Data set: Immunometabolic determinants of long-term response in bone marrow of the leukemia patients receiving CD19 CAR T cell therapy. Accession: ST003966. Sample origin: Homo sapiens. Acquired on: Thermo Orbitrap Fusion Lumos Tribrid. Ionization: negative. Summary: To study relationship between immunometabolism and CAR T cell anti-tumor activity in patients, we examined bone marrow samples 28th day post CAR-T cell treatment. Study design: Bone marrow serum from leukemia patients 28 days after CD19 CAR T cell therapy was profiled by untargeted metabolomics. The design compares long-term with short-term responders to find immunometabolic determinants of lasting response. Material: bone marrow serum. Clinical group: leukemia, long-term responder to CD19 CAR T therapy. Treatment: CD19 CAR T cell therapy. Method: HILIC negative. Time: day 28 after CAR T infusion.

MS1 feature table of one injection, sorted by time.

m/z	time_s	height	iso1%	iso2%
249.0227	47	3.6e5	-	-
410.1628	47	2.0e5	-	-
273.0075	47	1.9e5	-	-
453.9968	47	1.8e5	-	-
95.9523	47	1.0e5	-	-
234.9748	47	9.3e4	-	-
484.9836	48	1.3e6	-	-
93.0346	48	1.3e6	7	-
368.9767	48	1.1e6	-	-
278.9159	48	1.0e6	-	-
110.9757	48	6.9e5	-	-
315.9746	48	6.3e5	-	-
412.9668	48	5.1e5	-	-
246.9918	48	4.5e5	-	-
92.0264	48	4.4e5	-	-
313.0004	48	3.9e5	-	-
186.9804	48	2.4e5	-	-
288.9555	48	2.2e5	-	-
204.0052	48	8.8e4	-	-
123.0088	48	8.0e4	-	-
384.0473	48	1.4e6	14	-
250.9653	48	5.8e5	-	-
79.9571	48	5.6e5	-	-
337.0753	48	4.9e5	-	-
442.9729	48	4.0e5	-	-
171.9832	48	3.8e5	-	-
108.0216	48	3.2e5	-	-
268.9428	48	2.5e5	-	-
330.9224	48	1.7e5	-	-
136.0164	48	1.5e5	-	-
112.9902	48	1.5e5	-	-
318.9810	48	1.1e5	-	-
264.0006	49	6.3e5	-	-
320.0853	49	5.6e5	-	-
283.0282	49	4.4e5	-	-
211.0075	49	1.3e5	-	-
133.0658	49	1.1e5	-	-
105.9201	49	8.6e4	-	-
387.0217	50	1.3e6	-	-
355.0835	50	1.1e6	-	-
367.2281	50	7.0e5	30	-
373.0056	50	6.4e5	-	-
193.1232	50	6.2e5	-	-
119.0502	50	5.3e5	-	-
527.0669	50	4.7e5	-	-
358.0581	50	4.3e5	-	-
421.2270	50	3.9e5	-	-
331.0390	50	3.2e5	-	-
192.1154	50	3.2e5	-	-
298.1299	50	3.0e5	-	-
381.0652	50	2.7e5	-	-
233.0455	50	2.1e5	-	-
401.1277	50	2.1e5	-	-
403.0168	50	2.4e5	-	-
216.8537	50	1.6e5	-	-
178.9937	50	1.3e5	-	-
197.0206	50	1.3e5	-	-
160.9115	50	1.3e5	-	-
135.8948	50	1.1e5	-	-
179.8827	51	1.2e6	-	-
397.0036	51	1.0e6	-	-
483.0768	51	4.2e5	-	-
269.0104	51	4.0e5	-	-
205.9416	51	3.7e5	-	-
440.9938	51	3.5e5	-	-
279.1633	51	3.2e5	-	-
243.0333	51	3.1e5	-	-
188.9911	51	2.8e5	-	-
80.9651	51	2.7e5	-	-
212.0023	51	2.0e5	-	-
370.8750	51	1.8e5	-	-
180.8828	51	1.8e5	-	-
477.3050	51	1.4e5	-	-
241.0177	51	1.2e5	-	-
206.9766	51	1.1e5	-	-
505.3362	51	1.0e6	-	-
134.8946	51	9.4e5	-	-
168.9894	51	5.5e5	-	-
326.0012	51	3.4e5	-	-
321.0804	51	3.4e5	-	-
136.8917	51	3.3e5	-	-
271.9847	51	2.9e5	-	-
286.9325	51	2.3e5	-	-
212.9793	51	2.1e5	-	-
244.9656	51	1.2e5	-	-
284.0836	51	1.0e5	-	-
326.9252	51	9.5e4	-	-
319.0645	51	9.5e4	-	-
81.9531	51	9.4e4	-	-
221.0820	52	4.5e5	-	-
491.2844	52	4.0e5	-	-
328.9796	52	2.9e5	-	-
178.2960	52	2.9e5	-	-
479.3204	53	1.1e6	-	-
195.0663	53	5.4e5	-	-
353.0703	53	4.8e5	-	-
358.9905	53	3.2e5	-	-
353.2002	53	3.2e5	-	-
205.0869	53	2.0e5	-	-
177.0921	53	1.9e5	-	-
677.5371	53	1.8e5	-	-
233.0121	53	9.2e4	-	-
93.0013	53	1.5e6	-	-
74.9907	53	1.3e6	-	-
325.0787	53	1.2e6	22	12
94.9806	53	5.6e5	-	-
203.0713	53	4.9e5	-	-
150.0091	53	4.6e5	-	-
75.9622	53	3.6e5	-	-
695.3138	53	3.5e5	-	-
167.0201	53	2.7e5	-	-
92.0216	53	2.1e5	-	-
252.0595	53	2.0e5	-	-
76.9700	53	1.8e5	-	-
91.9571	53	1.6e5	-	-
253.0567	53	1.5e5	-	-
154.0986	53	1.4e5	-	-
321.9785	53	1.4e5	-	-
143.9915	53	8.4e4	-	-
157.9010	54	5.9e5	-	-
356.0898	54	5.0e5	-	-
201.9575	54	3.4e5	-	-
289.9991	54	3.2e5	-	-
341.9661	54	3.2e5	-	-
162.9825	54	3.1e5	-	-
357.0863	54	2.6e5	-	-
288.0087	54	2.0e5	-	-
290.9690	54	1.7e5	-	-
288.0129	54	1.4e5	-	-
118.9925	54	1.3e5	-	-
199.1340	54	1.2e5	-	-
116.0100	54	1.0e5	-	-
281.0701	54	9.5e5	-	-
294.8434	54	7.4e5	-	-
112.9879	54	6.1e5	-	-
503.1271	54	5.2e5	39	-
299.0263	54	3.9e5	-	-
289.9924	54	3.8e5	-	-
235.1214	54	3.5e5	-	-
156.9446	54	3.3e5	-	-
515.1270	54	2.8e5	50	-
113.9943	54	2.0e5	-	-
407.2475	54	1.8e5	-	-
407.1696	54	1.5e5	-	-
116.9322	54	1.5e5	-	-
104.0100	54	1.3e5	-	-
122.0248	54	1.1e5	-	-
146.9084	54	9.7e4	-	-
226.1449	54	8.0e4	-	-
287.0595	55	1.2e6	-	-
443.2482	55	7.7e5	-	-
351.1637	55	3.3e5	-	-
225.0077	55	2.7e5	-	-
447.0645	55	2.6e5	-	-
441.1084	55	2.1e5	-	-
521.3313	55	1.4e5	-	-
291.9888	55	1.0e5	-	-
425.1101	55	1.0e5	-	-
215.0925	55	7.2e4	-	-
233.1547	55	1.2e6	-	-
311.9748	55	1.1e6	-	-
445.3692	55	9.1e5	-	-
353.2159	55	5.3e5	-	-
172.9579	55	5.2e5	-	-
507.3152	55	3.9e5	-	-
407.1875	55	2.8e5	-	-
352.2132	55	2.6e5	-	-
505.2997	55	2.6e5	-	-
311.2222	55	2.3e5	-	-
146.9660	55	2.0e5	-	-
337.2365	55	1.6e5	-	-
459.1190	55	1.6e5	-	-
313.2387	55	1.5e5	-	-
187.0976	55	1.2e5	-	-
292.1918	55	1.2e5	-	-
154.9474	55	1.1e5	-	-
223.1338	55	9.9e4	-	-
365.0951	56	9.6e5	-	-
493.2996	56	7.8e5	-	-
177.1285	56	7.0e5	-	-
409.4055	56	6.0e5	-	-
477.2684	56	5.4e5	-	-
399.0974	56	5.0e5	34	-
373.0454	56	3.9e5	-	-
277.1448	56	1.4e5	-	-
89.0265	56	1.1e5	-	-
242.1761	57	1.4e6	-	-
405.3742	57	1.1e6	-	-
395.1898	57	9.7e5	-	-
407.3899	57	7.0e5	-	-
227.9974	57	4.1e5	-	-
228.1606	57	2.9e5	-	-
157.0870	57	2.1e5	-	-
207.1390	57	1.6e5	-	-
242.0561	57	1.1e6	-	-
375.3269	57	9.7e5	-	-
183.0118	57	8.7e5	-	-
301.1663	57	8.6e5	-	-
447.3845	57	7.1e5	-	-
326.3146	57	2.3e5	-	-
400.3070	58	1.4e6	-	-
323.2959	58	1.1e6	-	-
395.2748	58	1.1e6	-	-
429.3378	58	7.4e5	-	-
375.1849	58	1.5e6	-	-
178.2982	58	1.4e6	-	-
439.4160	58	1.3e6	-	-
383.3168	58	1.2e6	-	-
449.4005	58	7.0e5	-	-
323.1688	58	6.9e5	-	-
451.4161	58	6.9e5	-	-
391.2623	58	6.5e5	-	-
467.4110	58	4.0e5	-	-
420.3567	59	1.1e6	-	-
405.3377	59	9.3e5	-	-
293.2487	59	7.8e5	-	-
372.2758	59	7.3e5	-	-
381.3377	59	6.8e5	-	-
381.1737	59	6.5e5	-	-
379.3223	59	5.0e5	-	-
535.4730	59	1.5e6	-	-
537.4884	59	1.4e6	-	-
393.3375	59	1.1e6	-	-
341.2696	59	1.1e6	-	-
367.3219	59	1.0e6	-	-
179.0713	59	9.6e5	-	-
365.3066	59	4.8e5	-	-
481.4266	60	1.3e6	-	-
291.1999	60	1.3e6	-	-
361.2600	60	1.2e6	-	-
283.2283	60	5.5e5	-	-
160.9376	60	3.3e5	-	-
117.9287	61	1.3e6	-	-
313.1198	61	1.1e6	-	-
247.1704	61	9.6e5	-	-
405.3743	61	6.0e5	-	-
517.4262	61	5.4e5	-	-
158.0612	61	4.2e5	-	-
213.0227	61	4.1e5	-	-
464.0045	61	3.1e5	-	-
553.4482	61	3.0e5	-	-
481.3902	61	1.2e6	-	-
199.1704	61	1.2e6	-	-
237.1497	61	8.5e5	-	-
227.9972	61	5.0e5	-	-
195.0448	61	4.3e5	-	-
433.3177	62	1.4e6	-	-
161.0972	62	1.2e6	-	-
477.3587	62	9.5e5	-	-
197.1547	62	8.6e5	-	-
455.3746	62	7.3e5	-	-
244.9084	62	2.1e5	-	-
159.9393	62	1.4e6	-	-
195.1391	62	1.2e6	-	-
413.3276	62	9.9e5	-	-
469.3538	62	8.6e5	-	-
401.3429	62	6.7e5	-	-
156.9446	62	6.6e5	-	-
99.9258	62	6.4e5	-	-
381.3014	62	6.3e5	-	-
114.9341	62	5.9e5	-	-
183.1390	62	5.3e5	-	-
143.1077	62	4.8e5	-	-
169.1234	62	4.6e5	-	-
297.2072	62	4.5e5	-	-
495.3693	62	4.5e5	-	-
561.4162	62	4.2e5	-	-
469.3326	62	3.9e5	-	-
103.0037	62	3.4e5	-	-
298.9433	62	3.3e5	-	-
377.2699	63	1.4e6	-	-
423.3124	63	1.4e6	-	-
327.2906	63	1.4e6	-	-
487.3432	63	1.3e6	-	-
505.3539	63	1.3e6	-	-
121.0295	63	1.1e6	-	-
135.0451	63	1.0e6	-	-
563.4320	63	1.0e6	40	-
531.3696	63	9.3e5	-	-
379.2856	63	8.9e5	-	-
477.3225	63	8.9e5	-	-
433.2967	63	8.6e5	-	-
455.3382	63	8.6e5	-	-
609.4746	63	8.4e5	-	-
553.4110	63	7.5e5	-	-
285.2435	63	7.0e5	-	-
313.2751	63	6.0e5	-	-
607.4583	63	5.5e5	-	-
369.3010	63	5.1e5	-	-
441.3230	63	4.8e5	-	-
551.3956	63	4.6e5	-	-
199.1339	63	3.1e5	-	-
255.1967	63	2.3e5	-	-
241.1810	63	1.3e6	-	-
223.0976	63	1.1e6	-	-
309.2073	63	1.0e6	-	-
351.2542	63	9.1e5	-	-
239.1653	63	9.0e5	-	-
337.2384	63	8.8e5	-	-
215.1651	63	8.5e5	-	-
220.1469	63	8.3e5	-	-
267.1965	63	8.1e5	-	-
243.1966	63	7.6e5	-	-
325.2385	63	7.5e5	-	-
353.2700	63	7.3e5	-	-
115.0400	63	7.3e5	-	-
285.2071	63	5.7e5	-	-
211.1339	63	5.4e5	-	-
429.3015	63	3.8e5	-	-
352.2130	63	3.6e5	-	-
233.1659	64	3.2e5	-	-
178.8805	65	2.4e5	-	-
376.0620	65	1.7e5	-	-
142.9442	65	1.4e5	-	-
246.9052	65	9.4e4	-	-
180.8786	65	8.5e4	-	-
155.8742	65	8.4e4	-	-
157.9009	65	7.9e5	-	-
146.9083	65	2.5e5	-	-
98.9391	65	1.2e5	-	-
116.9208	65	1.1e5	-	-
148.9066	65	9.9e4	-	-
353.0606	65	8.6e4	-	-
171.0776	65	7.1e4	-	-
761.5816	66	5.1e5	44	12
759.5666	66	3.8e5	47	-
90.0277	66	1.6e5	-	-
95.0251	66	1.5e5	-	-
197.0819	66	8.1e4	-	-
259.9993	67	1.5e5	-	-
279.2146	67	8.5e4	-	-
151.0708	67	8.1e4	-	-
127.0764	67	8.1e4	-	-
319.2643	67	2.6e5	-	-
337.2385	67	2.6e5	-	-
306.2521	67	9.4e4	-	-
309.2072	68	6.6e5	-	-
241.1809	68	4.8e5	-	-
285.2070	68	3.2e5	-	-
243.1966	68	2.3e5	-	-
297.2071	68	1.7e5	-	-
323.2228	68	1.7e5	-	-
349.2384	68	1.6e5	-	-
295.1915	68	1.3e5	-	-
197.1183	68	9.8e4	-	-
279.2510	68	9.7e4	-	-
327.2178	68	9.4e4	-	-
239.1653	68	4.3e5	-	-
253.1446	68	3.8e5	-	-
215.1652	68	3.8e5	-	-
299.1417	68	1.7e5	-	-
263.1288	68	9.7e4	-	-
307.1916	68	9.4e4	-	-
201.1496	69	1.3e5	-	-
341.9661	70	4.9e5	16	-
124.1219	71	5.8e5	-	-
350.1398	71	2.6e5	-	-
157.9010	71	1.4e5	-	-
161.0456	71	1.3e5	-	-
185.9625	71	7.1e4	-	-
271.9629	71	7.0e4	-	-
130.9441	71	1.3e6	-	-
115.9207	71	9.9e5	-	-
294.6194	71	7.1e5	-	-
132.9234	71	4.8e5	-	-
101.9338	71	2.8e5	-	-
364.0747	71	2.7e5	-	-
154.0986	71	2.4e5	-	-
626.3473	71	2.4e5	-	-
217.0423	71	2.4e5	-	-
258.0441	71	1.4e5	-	-
131.9443	71	1.3e5	-	-
294.0771	71	9.3e4	-	-
359.1866	71	8.3e4	-	-
187.1340	72	7.6e5	-	-
298.0150	72	7.3e5	15	-
506.3253	72	6.2e5	33	-
242.1762	72	6.2e5	-	-
602.3472	72	5.3e5	39	-
508.3409	72	5.1e5	-	-
504.3100	72	4.9e5	35	-
333.2073	72	3.9e5	-	-
604.3622	72	3.3e5	35	-
421.2237	72	2.7e5	-	-
329.2336	72	2.0e5	-	-
507.2236	72	1.7e5	-	-
605.4072	72	1.6e5	-	-
528.3098	72	1.5e5	-	-
167.0866	72	1.5e5	-	-
221.0819	72	1.3e5	-	-
568.3623	72	1.3e5	-	-
353.0606	72	1.1e5	-	-
287.2228	72	9.8e4	-	-
332.1949	72	9.5e4	-	-
211.0588	72	7.4e4	-	-
248.0801	72	2.3e5	-	-
284.2231	72	1.9e5	-	-
183.1390	72	1.5e5	-	-
225.5713	72	1.1e5	-	-
509.2892	72	1.0e5	-	-
